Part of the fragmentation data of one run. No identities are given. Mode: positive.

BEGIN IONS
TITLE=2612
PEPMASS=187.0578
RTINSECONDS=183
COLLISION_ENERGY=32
80.9452 29
84.9598 2
88.0211 2
98.9556 10
106.9434 2
108.9588 2
112.9714 2
113.9423 3
116.9662 27
119.9574 2
126.9511 2
128.9664 3
130.9816 12
131.9534 13
136.9313 2
144.9606 10
144.9973 19
146.9767 4
154.9829 19
159.0147 3
159.9846 25
168.9258 2
172.9443 2
172.9542 3
172.9922 100
173.0268 4
174.9993 2
187.0569 43
END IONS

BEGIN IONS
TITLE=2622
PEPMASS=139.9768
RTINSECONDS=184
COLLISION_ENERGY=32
58.0662 2
74.0964 100
81.0340 2
94.0645 3
96.0784 29
96.9618 2
114.0888 16
END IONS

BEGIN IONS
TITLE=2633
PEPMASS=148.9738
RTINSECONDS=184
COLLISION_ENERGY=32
55.9350 9
58.8890 6
78.9972 14
84.9599 100
93.0125 24
97.0071 14
105.9345 30
106.9920 63
111.0234 82
121.0074 21
121.0284 65
123.9464 8
125.0027 29
139.0180 15
END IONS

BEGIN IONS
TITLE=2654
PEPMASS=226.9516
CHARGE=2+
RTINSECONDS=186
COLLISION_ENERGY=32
62.1777 2
90.9766 27
132.9046 4
158.9651 4
160.9010 3
183.9136 7
192.9820 9
209.0249 5
210.9894 17
212.9621 4
228.9990 100
231.0042 4
247.0134 9
306.8734 2
311.8019 2
405.1573 2
END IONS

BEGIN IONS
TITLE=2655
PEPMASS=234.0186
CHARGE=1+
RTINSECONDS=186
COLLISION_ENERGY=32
55.9348 21
72.9371 18
82.1084 9
84.9596 13
118.9786 16
145.0497 100
219.9452 17
231.2089 10
END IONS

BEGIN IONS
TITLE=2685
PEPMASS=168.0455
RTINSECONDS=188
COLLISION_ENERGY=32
55.9346 23
71.9295 30
72.9372 31
73.9454 5
75.9353 7
84.9597 7
89.9400 25
90.9478 54
102.9479 34
104.9632 24
105.9349 100
106.9438 14
106.9645 4
107.9509 19
108.9593 24
117.9344 13
118.9432 6
119.9508 8
120.9583 9
122.9737 6
123.9453 36
125.0526 7
125.9614 8
131.9504 7
132.9588 4
135.9440 11
149.9612 73
150.9689 6
END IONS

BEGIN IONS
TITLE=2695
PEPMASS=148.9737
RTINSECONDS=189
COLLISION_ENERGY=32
55.9348 11
78.9969 23
84.9599 100
93.0122 24
97.0073 18
102.9694 13
105.9339 25
106.9919 66
111.0234 84
121.0075 22
121.0283 70
125.0027 42
139.0175 18
END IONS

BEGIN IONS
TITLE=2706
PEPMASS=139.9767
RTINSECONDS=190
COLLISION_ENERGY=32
74.0965 100
80.9947 3
94.0644 3
96.0785 24
98.9413 2
114.0894 18
126.9362 2
END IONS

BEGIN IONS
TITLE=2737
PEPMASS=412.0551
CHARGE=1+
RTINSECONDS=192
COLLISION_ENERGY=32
98.9762 6
104.9065 4
110.9759 6
126.9707 10
144.9812 6
208.0281 100
226.0403 26
236.0246 7
250.0383 27
262.0402 11
278.0343 50
286.0405 5
304.0455 9
306.0297 34
330.0345 5
366.0520 11
384.0595 16
END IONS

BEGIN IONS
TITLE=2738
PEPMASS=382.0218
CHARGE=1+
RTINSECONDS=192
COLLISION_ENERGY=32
131.9752 3
134.0600 33
134.0838 2
167.9745 5
168.9581 3
195.9687 8
196.9520 4
205.9892 3
208.0065 2
210.0623 3
213.9825 2
223.9596 2
224.0005 100
228.7828 2
266.0121 9
278.0115 4
294.0041 2
END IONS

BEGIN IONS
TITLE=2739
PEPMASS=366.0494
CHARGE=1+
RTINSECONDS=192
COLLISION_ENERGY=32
83.0959 2
84.8822 2
98.9749 6
110.9750 6
126.9701 10
128.9859 2
144.9799 7
169.1230 2
190.0196 6
208.0281 100
226.0380 31
236.0213 6
250.0391 19
254.0317 3
262.0381 8
278.0327 47
286.0399 3
296.0458 5
304.0496 6
306.0286 17
324.0342 3
366.0495 4
END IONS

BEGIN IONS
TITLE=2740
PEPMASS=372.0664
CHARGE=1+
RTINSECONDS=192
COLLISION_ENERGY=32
62.9822 5
104.9923 14
116.9920 13
143.8151 4
144.9021 4
196.0351 85
196.0712 3
221.0032 27
372.0657 100
END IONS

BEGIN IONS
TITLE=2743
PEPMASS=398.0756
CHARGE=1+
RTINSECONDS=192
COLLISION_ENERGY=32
169.9652 11
201.9443 12
208.0275 100
226.0389 41
250.0423 21
278.0350 49
286.2493 15
306.0313 22
308.0717 19
END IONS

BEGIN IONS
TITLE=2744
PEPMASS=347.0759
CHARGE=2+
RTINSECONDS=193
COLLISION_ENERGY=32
74.4570 10
98.1265 10
102.1805 10
152.0705 100
198.2627 10
208.0289 33
END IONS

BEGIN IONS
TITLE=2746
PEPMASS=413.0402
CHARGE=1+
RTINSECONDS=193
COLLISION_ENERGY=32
109.1084 28
134.0593 39
171.0038 40
189.0157 46
208.0297 38
222.9951 70
265.0014 76
301.1411 100
END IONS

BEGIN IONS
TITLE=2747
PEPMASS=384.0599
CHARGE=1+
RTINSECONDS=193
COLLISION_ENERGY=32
126.9704 13
208.0278 100
217.1628 8
225.9978 15
226.0399 21
250.0404 27
262.0392 12
278.0325 52
304.0468 8
306.0283 29
366.0469 9
384.0592 11
END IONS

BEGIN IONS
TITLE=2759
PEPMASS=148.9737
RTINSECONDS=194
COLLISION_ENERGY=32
64.9764 6
78.9970 20
84.9597 100
93.0122 21
97.0072 15
102.9687 12
105.9345 22
106.9917 58
111.0234 76
121.0077 20
121.0285 67
125.0025 36
139.0192 14
END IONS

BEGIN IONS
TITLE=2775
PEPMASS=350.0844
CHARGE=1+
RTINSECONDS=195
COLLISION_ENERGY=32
165.0083 25
174.0529 100
276.8316 22
350.0815 54
END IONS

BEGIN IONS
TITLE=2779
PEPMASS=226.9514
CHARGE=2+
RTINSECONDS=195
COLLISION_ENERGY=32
65.8380 2
90.9767 25
129.6470 2
132.9035 3
158.9657 4
178.9069 2
183.9106 7
192.9794 10
201.9183 3
209.0226 3
210.9894 19
212.9618 4
228.9490 3
228.9983 100
230.9937 6
247.0086 6
END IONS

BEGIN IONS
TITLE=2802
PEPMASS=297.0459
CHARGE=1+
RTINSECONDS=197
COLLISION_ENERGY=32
73.0468 26
91.0573 9
103.8885 1
136.0755 4
165.0528 2
182.0809 2
207.0323 3
209.0124 2
225.0430 16
228.9972 2
248.9888 8
251.0070 2
251.1033 2
265.0198 36
266.9965 37
281.0509 93
283.0300 100
285.0493 3
297.0438 33
END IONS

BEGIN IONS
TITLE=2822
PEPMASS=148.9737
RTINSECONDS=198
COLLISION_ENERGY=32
51.9343 7
55.9344 6
65.0383 7
78.9968 20
84.9597 100
93.0127 20
97.0066 11
102.9689 8
105.9346 24
106.9920 66
111.0237 79
113.8716 7
121.0077 19
121.0283 67
125.0029 35
139.0183 14
END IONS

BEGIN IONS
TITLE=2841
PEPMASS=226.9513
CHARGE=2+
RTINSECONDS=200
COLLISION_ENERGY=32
84.9584 3
90.4342 2
90.9766 29
111.3058 2
129.0627 2
132.9027 5
144.1058 3
158.9626 5
183.9089 8
184.9687 3
192.9787 10
201.9216 3
209.0264 3
210.9900 20
212.9602 5
228.9496 3
228.9980 100
230.9951 9
247.0062 8
284.9575 2
END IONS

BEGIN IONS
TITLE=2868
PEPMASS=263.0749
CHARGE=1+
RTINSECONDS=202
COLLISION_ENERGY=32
84.9596 5
149.0423 2
174.9004 7
192.9108 4
248.9001 7
248.9676 11
263.0751 100
END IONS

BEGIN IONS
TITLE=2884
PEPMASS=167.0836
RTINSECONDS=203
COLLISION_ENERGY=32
104.0578 2
108.0525 1
120.0809 14
121.0843 100
132.0528 4
150.0631 2
END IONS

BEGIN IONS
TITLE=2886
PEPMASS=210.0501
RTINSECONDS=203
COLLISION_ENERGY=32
149.9611 1
183.9124 1
210.0500 100
END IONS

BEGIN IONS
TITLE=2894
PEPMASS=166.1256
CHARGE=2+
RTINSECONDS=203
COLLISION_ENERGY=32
103.0543 2
107.0492 1
120.0809 100
131.0493 4
149.0597 2
END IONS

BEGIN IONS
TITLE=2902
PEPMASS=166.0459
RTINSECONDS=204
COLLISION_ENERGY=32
103.0544 3
107.0498 2
120.0810 100
131.0496 3
149.0601 2
END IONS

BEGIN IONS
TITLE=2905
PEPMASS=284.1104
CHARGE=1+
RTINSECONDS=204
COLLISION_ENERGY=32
97.9994 5
268.9790 7
269.9820 13
284.1098 100
END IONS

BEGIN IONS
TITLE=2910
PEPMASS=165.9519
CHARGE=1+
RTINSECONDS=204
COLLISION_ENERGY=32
103.0543 3
107.0491 1
120.0809 100
131.0493 4
149.0601 2
END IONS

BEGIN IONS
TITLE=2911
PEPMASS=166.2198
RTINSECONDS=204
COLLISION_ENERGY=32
103.0551 3
107.0486 1
120.0809 100
121.0853 3
131.0492 3
END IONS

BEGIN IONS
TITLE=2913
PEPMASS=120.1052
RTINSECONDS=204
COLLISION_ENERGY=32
91.0545 8
93.0700 32
103.0543 100
104.0574 3
END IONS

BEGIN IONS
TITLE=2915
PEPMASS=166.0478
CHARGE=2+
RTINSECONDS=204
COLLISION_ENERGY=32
103.0544 2
107.0500 1
120.0808 100
131.0502 4
149.0603 2
END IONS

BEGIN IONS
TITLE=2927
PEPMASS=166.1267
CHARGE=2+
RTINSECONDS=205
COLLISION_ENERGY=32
103.0544 2
107.0494 1
120.0809 100
121.0839 2
131.0489 4
149.0603 1
END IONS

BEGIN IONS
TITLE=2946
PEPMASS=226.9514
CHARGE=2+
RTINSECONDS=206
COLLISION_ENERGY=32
77.8038 2
78.6075 2
84.9591 4
90.9771 27
132.9035 4
158.9625 4
183.9105 7
192.9783 10
201.9190 3
208.9561 3
209.0258 5
210.9917 22
212.9579 8
228.9992 100
230.9971 9
247.0090 8
END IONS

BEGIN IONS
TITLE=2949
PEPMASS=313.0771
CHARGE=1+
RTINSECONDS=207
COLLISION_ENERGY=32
91.0541 18
93.9731 2
109.1037 2
149.0236 9
155.1345 2
239.2431 3
265.0183 5
266.9984 4
281.0488 18
283.0311 14
297.0465 5
299.0618 100
END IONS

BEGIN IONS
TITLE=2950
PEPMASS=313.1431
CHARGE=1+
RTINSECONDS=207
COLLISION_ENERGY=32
91.0544 18
149.0246 8
265.0218 4
281.0496 22
283.0294 16
297.0484 7
298.9835 3
299.0002 2
299.0618 100
299.1397 3
300.0681 2
END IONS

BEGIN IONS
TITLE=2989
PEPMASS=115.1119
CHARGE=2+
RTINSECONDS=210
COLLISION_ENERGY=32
55.0181 15
55.0540 7
56.0494 10
58.0657 7
59.0494 19
69.0334 12
69.0698 30
70.0653 100
71.0490 11
72.0444 9
72.0802 13
73.0399 8
73.0649 9
74.0963 10
83.0492 6
84.0442 23
86.0597 6
87.0077 8
87.0437 31
87.0549 15
87.0916 18
88.0753 24
97.0267 6
97.0641 13
98.0234 7
98.0588 8
132.9590 7
179.3579 6
END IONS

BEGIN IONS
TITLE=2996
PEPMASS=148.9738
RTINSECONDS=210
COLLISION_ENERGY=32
78.9965 19
82.0303 8
84.9598 100
93.0124 23
97.0082 10
105.9348 13
106.9920 71
111.0236 64
121.0077 23
121.0282 66
121.0642 8
125.0026 23
139.0182 18
END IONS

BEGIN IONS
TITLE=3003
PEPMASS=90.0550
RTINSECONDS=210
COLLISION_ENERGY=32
70.0654 5
71.9295 4
71.9519 1
72.0808 100
72.9372 10
90.0554 2
END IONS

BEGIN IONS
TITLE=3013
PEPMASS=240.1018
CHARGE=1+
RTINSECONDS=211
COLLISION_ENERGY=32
60.0213 1
60.0283 1
181.9173 1
226.0011 1
226.0523 3
240.1020 100
END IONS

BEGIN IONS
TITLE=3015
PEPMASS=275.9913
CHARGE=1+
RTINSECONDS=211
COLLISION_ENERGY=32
196.0346 100
275.9908 27
END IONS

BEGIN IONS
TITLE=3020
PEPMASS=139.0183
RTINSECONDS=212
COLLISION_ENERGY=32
69.0697 32
74.0963 60
83.0488 90
88.9525 38
93.0699 77
95.0487 59
95.0854 100
96.0801 28
97.0640 27
111.0233 51
121.0283 49
121.1013 79
END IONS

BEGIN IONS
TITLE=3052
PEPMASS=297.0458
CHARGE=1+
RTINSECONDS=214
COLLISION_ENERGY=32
73.0468 23
80.8891 2
91.0576 11
134.1360 1
207.0369 3
220.8893 2
225.0441 17
227.0257 2
248.9923 7
251.0101 2
265.0199 42
266.9974 39
280.9956 2
281.0508 100
282.9678 2
283.0301 99
285.0433 5
297.0439 40
END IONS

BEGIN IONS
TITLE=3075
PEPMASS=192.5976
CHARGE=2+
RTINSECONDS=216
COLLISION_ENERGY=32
72.9371 17
83.9299 15
84.9597 61
90.9481 18
102.9484 19
105.9349 13
116.9609 15
118.9436 15
127.9562 50
128.9861 14
132.9563 23
133.0173 20
133.0650 19
144.9592 16
145.9667 98
146.0275 21
146.9681 16
146.9977 12
159.9458 39
160.9526 13
161.0122 70
163.9775 48
164.9819 24
165.0080 13
174.9920 13
177.9563 100
178.9592 21
179.0221 27
END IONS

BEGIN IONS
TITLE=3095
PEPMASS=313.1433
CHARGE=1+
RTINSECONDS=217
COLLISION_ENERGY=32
91.0540 15
149.0223 9
265.0188 6
266.9986 3
281.0513 22
283.0294 11
297.0449 6
298.9815 3
299.0613 100
299.1397 3
300.0619 4
END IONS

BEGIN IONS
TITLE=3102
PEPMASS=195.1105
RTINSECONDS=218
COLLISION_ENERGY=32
55.9343 5
71.9290 5
72.9369 8
73.9446 3
84.9595 44
89.9396 9
90.9476 9
102.9706 5
104.9629 4
105.9349 40
107.9504 4
114.9836 5
117.9345 5
118.9432 7
123.9454 11
132.9962 5
134.9588 10
136.0485 4
138.0653 4
148.9749 7
149.9612 65
158.9722 4
163.9762 5
166.9870 4
167.9719 20
176.9836 17
181.0106 5
195.1126 100
END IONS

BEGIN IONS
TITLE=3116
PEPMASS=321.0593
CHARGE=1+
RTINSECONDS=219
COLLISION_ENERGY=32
132.0320 18
189.0171 46
305.2129 17
321.0565 100
END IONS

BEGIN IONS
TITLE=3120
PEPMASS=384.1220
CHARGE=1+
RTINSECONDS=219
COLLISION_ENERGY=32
160.0431 50
189.0686 100
259.0888 25
323.1033 86
END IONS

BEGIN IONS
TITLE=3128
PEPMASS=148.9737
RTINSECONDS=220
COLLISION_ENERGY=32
78.9965 12
84.9597 100
93.0124 19
102.9693 11
105.9332 8
106.9918 56
111.0232 61
121.0090 12
121.0282 64
125.0024 21
139.0188 14
END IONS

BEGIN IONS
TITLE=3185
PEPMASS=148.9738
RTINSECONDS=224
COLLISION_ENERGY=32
78.9969 14
84.9598 100
93.0129 23
105.9345 14
106.9924 45
111.0233 52
121.0080 18
121.0287 50
125.0029 21
126.0609 9
139.0184 10
145.0686 10
END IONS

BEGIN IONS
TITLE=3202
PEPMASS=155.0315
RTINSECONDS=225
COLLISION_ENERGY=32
60.9383 4
67.0543 2
76.9330 4
80.9451 3
80.9929 3
81.0700 2
90.9033 34
90.9484 4
93.9356 10
94.9435 4
95.0084 8
99.0039 7
104.9629 3
106.9436 24
108.9143 3
108.9592 25
109.0643 3
109.1017 2
113.0189 100
116.9666 5
118.9421 3
122.9289 26
123.0029 11
124.9543 3
127.0355 3
140.9400 25
141.0137 54
144.9617 2
END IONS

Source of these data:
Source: Homo sapiens
Acquired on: Thermo Q Exactive HF-X Orbitrap
Study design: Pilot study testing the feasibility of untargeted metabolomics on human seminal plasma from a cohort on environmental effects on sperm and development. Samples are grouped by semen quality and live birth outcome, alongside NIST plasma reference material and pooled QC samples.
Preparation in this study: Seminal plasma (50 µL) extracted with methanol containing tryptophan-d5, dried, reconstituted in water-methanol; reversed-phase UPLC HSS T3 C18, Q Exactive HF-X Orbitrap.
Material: NIST SRM 1950 blood plasma
Run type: standard
Run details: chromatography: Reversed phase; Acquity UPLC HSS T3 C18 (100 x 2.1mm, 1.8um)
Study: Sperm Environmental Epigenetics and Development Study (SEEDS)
